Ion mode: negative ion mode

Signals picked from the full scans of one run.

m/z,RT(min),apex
565.461,16.88,3.0e1
1034.740,16.88,2.7e1
1049.737,16.89,6.5e1
585.394,16.89,5.9e1
905.679,16.89,5.1e1
861.630,16.89,4.7e1
816.599,16.89,4.7e1
1064.764,16.89,3.9e1
796.611,16.89,3.7e1
876.644,16.89,2.4e1
1065.784,16.89,2.4e1
994.742,16.90,6.2e1
875.667,16.90,5.6e1
816.614,16.90,4.9e1
817.602,16.90,4.7e1
959.692,16.90,4.5e1
707.554,16.90,3.1e1
801.581,16.90,5.3e1
781.621,16.90,4.7e1
1051.779,16.90,3.5e1
1109.792,16.90,3.4e1
1024.739,16.90,2.3e1
925.227,16.90,2.0e1
125.900,16.90,1.8e1
778.606,16.90,1.8e1
1035.719,16.91,6.7e1
933.691,16.91,6.3e1
818.552,16.91,3.9e1
1009.767,16.91,2.1e1
153.869,16.91,1.6e1
725.526,16.92,6.1e1
921.641,16.92,5.0e1
200.858,16.92,4.4e1
686.515,16.92,4.2e1
946.670,16.92,4.1e1
715.493,16.92,3.2e1
748.595,16.92,2.5e1
132.903,16.92,2.0e1
679.533,16.92,1.8e1
897.665,16.93,6.2e1
884.648,16.93,4.8e1
1079.752,16.93,4.3e1
1048.755,16.93,1.7e1
221.835,16.93,1.6e1
890.686,16.94,6.4e1
789.562,16.94,6.2e1
923.657,16.94,5.1e1
920.671,16.94,2.7e1
766.610,16.94,2.0e1
747.579,16.95,3.8e1
891.644,16.95,3.4e1
948.667,16.95,2.9e1
702.483,16.95,1.6e1
1051.755,16.95,3.4e1
136.861,16.95,2.9e1
579.443,16.95,2.1e1
773.601,16.96,4.5e1
406.277,16.96,3.0e1
1110.758,16.96,2.4e1
249.150,16.96,1.8e1
912.672,16.97,6.8e1
1035.714,16.97,5.6e1
951.653,16.97,3.9e1
960.678,16.97,3.2e1
1021.740,16.98,6.6e1
799.579,16.98,2.7e1
117.923,16.99,4.7e1
349.235,16.99,4.2e1
571.385,17.00,5.3e1
907.632,17.00,2.5e1
1020.728,17.00,2.5e1
759.588,17.00,2.4e1
890.690,17.01,6.7e1
806.608,17.01,4.0e1
509.352,17.01,3.3e1
830.597,17.01,3.2e1
519.359,17.01,1.6e1
768.616,17.01,3.0e1
541.438,17.01,2.8e1
714.498,17.02,4.7e1
947.666,17.02,4.3e1
1052.760,17.02,2.4e1
952.690,17.02,2.0e1
924.638,17.03,4.1e1
656.523,17.03,3.6e1
746.584,17.03,3.5e1
653.552,17.03,2.2e1
893.668,17.03,2.0e1
933.680,17.04,5.9e1
905.668,17.04,4.8e1
928.669,17.04,4.4e1
686.494,17.04,4.0e1
843.612,17.04,3.7e1
953.647,17.04,3.5e1
682.518,17.04,3.3e1
922.633,17.04,3.3e1
509.321,17.04,2.6e1
823.634,17.04,2.5e1
944.708,17.05,6.6e1
926.656,17.05,6.0e1
